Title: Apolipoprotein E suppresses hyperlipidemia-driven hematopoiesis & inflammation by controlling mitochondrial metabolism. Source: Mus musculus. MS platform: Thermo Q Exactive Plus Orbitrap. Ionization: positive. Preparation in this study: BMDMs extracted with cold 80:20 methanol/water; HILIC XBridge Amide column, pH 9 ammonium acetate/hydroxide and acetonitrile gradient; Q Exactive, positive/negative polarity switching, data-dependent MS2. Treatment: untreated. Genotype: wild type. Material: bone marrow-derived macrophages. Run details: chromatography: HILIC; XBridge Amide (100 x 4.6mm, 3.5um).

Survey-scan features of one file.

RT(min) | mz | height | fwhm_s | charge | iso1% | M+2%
11.41 | 215.1003 | 9.3e4 | 10 | - | - | -
11.41 | 341.9491 | 9.3e4 | 8 | - | - | -
11.41 | 352.1268 | 7.2e4 | 12 | - | - | -
11.41 | 283.9734 | 6.6e4 | 8 | - | - | -
11.41 | 582.2719 | 6.5e4 | 13 | - | - | -
11.44 | 417.1173 | 5.1e5 | 10 | - | - | -
11.44 | 339.9523 | 2.9e5 | 13 | - | - | -
11.44 | 296.0656 | 2.3e5 | 15 | - | - | -
11.44 | 461.0812 | 2.3e5 | 12 | - | - | -
11.44 | 275.9857 | 2.3e5 | 13 | - | - | -
11.44 | 237.9643 | 1.9e5 | 13 | - | - | -
11.44 | 67.0418 | 1.4e5 | 133 | - | - | -
11.44 | 365.9759 | 1.1e5 | 13 | - | - | -
11.44 | 460.9743 | 9.8e4 | 7 | - | - | -
11.44 | 127.1230 | 9.1e4 | 7 | - | - | -
11.47 | 439.0991 | 3.6e5 | 10 | - | - | -
11.47 | 250.0477 | 7.8e4 | 23 | - | - | -
11.47 | 84.0573 | 6.9e4 | 12 | - | - | -
11.47 | 146.0267 | 6.8e4 | 27 | - | - | -
11.50 | 118.0863 | 1.2e6 | 21 | - | - | -
11.50 | 378.1159 | 3.3e5 | 10 | - | - | -
11.50 | 274.0687 | 2.8e5 | 10 | - | - | -
11.50 | 296.0506 | 2.0e5 | 10 | - | - | -
11.50 | 252.1079 | 1.7e5 | 17 | - | - | -
11.50 | 146.0141 | 1.6e5 | 20 | - | - | -
11.50 | 400.0977 | 1.6e5 | 12 | - | - | -
11.50 | 318.0325 | 1.1e5 | 10 | - | - | -
11.50 | 268.1886 | 1.0e5 | 27 | - | - | -
11.50 | 278.0997 | 9.9e4 | 15 | - | - | -
11.50 | 180.0634 | 7.3e4 | 40 | - | - | -
11.50 | 144.9849 | 5.4e4 | 22 | - | - | -
11.52 | 310.1132 | 7.5e5 | 12 | 1 | 18 | -
11.52 | 281.0896 | 5.7e5 | 28 | 1 | 10 | -
11.52 | 332.0950 | 4.3e5 | 10 | - | - | -
11.52 | 204.9675 | 4.3e5 | 58 | - | - | -
11.52 | 194.0787 | 3.8e5 | 37 | - | - | -
11.52 | 162.0760 | 3.8e5 | 12 | - | - | -
11.52 | 147.0764 | 3.5e5 | 76 | - | - | -
11.52 | 122.9644 | 3.0e5 | 62 | - | - | -
11.52 | 354.0768 | 2.1e5 | 12 | - | - | -
11.52 | 272.0178 | 1.2e5 | 23 | - | - | -
11.52 | 342.9308 | 1.1e5 | 20 | - | - | -
11.52 | 382.9490 | 1.0e5 | 30 | - | - | -
11.52 | 393.2092 | 9.8e4 | 73 | - | - | -
11.52 | 638.9979 | 8.2e4 | 8 | - | - | -
11.52 | 422.0792 | 7.3e4 | 7 | - | - | -
11.52 | 225.1890 | 5.1e4 | 68 | - | - | -
11.52 | 166.0169 | 5.1e4 | 7 | - | - | -
11.52 | 75.0553 | 5.0e4 | 7 | - | - | -
11.55 | 187.0044 | 4.6e5 | 23 | - | - | -
11.55 | 308.9333 | 2.1e5 | 27 | - | - | -
11.55 | 209.0032 | 1.4e5 | 18 | - | - | -
11.55 | 266.1241 | 1.4e5 | 8 | - | - | -
11.55 | 147.9981 | 1.4e5 | 49 | - | - | -
11.55 | 230.9853 | 8.0e4 | 8 | - | - | -
11.55 | 298.1011 | 7.3e4 | 8 | - | - | -
11.55 | 222.9067 | 6.5e4 | 18 | - | - | -
11.55 | 310.0875 | 5.3e4 | 10 | - | - | -
11.58 | 276.1191 | 1.6e5 | 10 | - | - | -
11.58 | 246.9335 | 7.8e4 | 18 | - | - | -
11.58 | 263.9850 | 5.5e4 | 18 | - | - | -
11.61 | 260.9281 | 2.2e5 | 28 | - | - | -
11.61 | 390.9364 | 8.7e4 | 25 | - | - | -
11.63 | 344.9844 | 5.8e5 | 44 | - | - | -
11.63 | 62.9820 | 4.5e5 | 60 | - | - | -
11.63 | 106.9716 | 3.4e5 | 72 | - | - | -
11.63 | 96.9218 | 3.3e5 | 65 | - | - | -
11.63 | 242.9619 | 2.5e5 | 42 | - | - | -
11.63 | 300.9462 | 2.2e5 | 35 | - | - | -
11.63 | 300.9692 | 1.1e5 | 8 | - | - | -
11.63 | 590.9928 | 9.0e4 | 18 | - | - | -
11.63 | 180.9874 | 8.8e4 | 39 | - | - | -
11.63 | 370.9950 | 7.5e4 | 22 | - | - | -
11.63 | 126.0221 | 7.0e4 | 61 | - | - | -
11.63 | 248.0052 | 6.2e4 | 22 | - | - | -
11.63 | 452.9982 | 5.9e4 | 10 | - | - | -
11.63 | 323.0024 | 5.6e4 | 55 | - | - | -
11.66 | 293.0720 | 6.4e5 | 8 | 1 | 15 | -
11.66 | 262.9817 | 6.0e5 | 66 | - | - | -
11.66 | 308.0910 | 3.9e5 | 12 | - | - | -
11.66 | 315.0538 | 3.3e5 | 10 | - | - | -
11.66 | 218.9433 | 2.7e5 | 68 | - | - | -
11.66 | 161.9929 | 1.6e5 | 50 | - | - | -
11.66 | 288.9919 | 1.3e5 | 25 | - | - | -
11.66 | 397.0567 | 1.2e5 | 7 | - | - | -
11.66 | 304.0079 | 1.1e5 | 64 | - | - | -
11.66 | 330.0730 | 9.6e4 | 23 | - | - | -
11.66 | 410.0293 | 9.6e4 | 7 | - | - | -
11.66 | 360.9582 | 8.0e4 | 37 | - | - | -
11.66 | 220.9098 | 7.4e4 | 18 | - | - | -
11.66 | 178.9251 | 6.8e4 | 44 | - | - | -
11.66 | 286.9517 | 6.3e4 | 36 | - | - | -
11.66 | 164.9301 | 6.2e4 | 36 | - | - | -
11.66 | 350.9181 | 5.7e4 | 25 | - | - | -
11.69 | 348.0701 | 8.4e5 | 13 | 1 | 12 | -
11.69 | 271.0901 | 6.4e5 | 10 | - | - | -
11.69 | 426.9873 | 3.1e5 | 27 | - | - | -
11.69 | 392.0339 | 1.9e5 | 13 | - | - | -
11.69 | 202.9436 | 1.8e5 | 27 | - | - | -
11.69 | 349.1830 | 1.0e5 | 75 | - | - | -
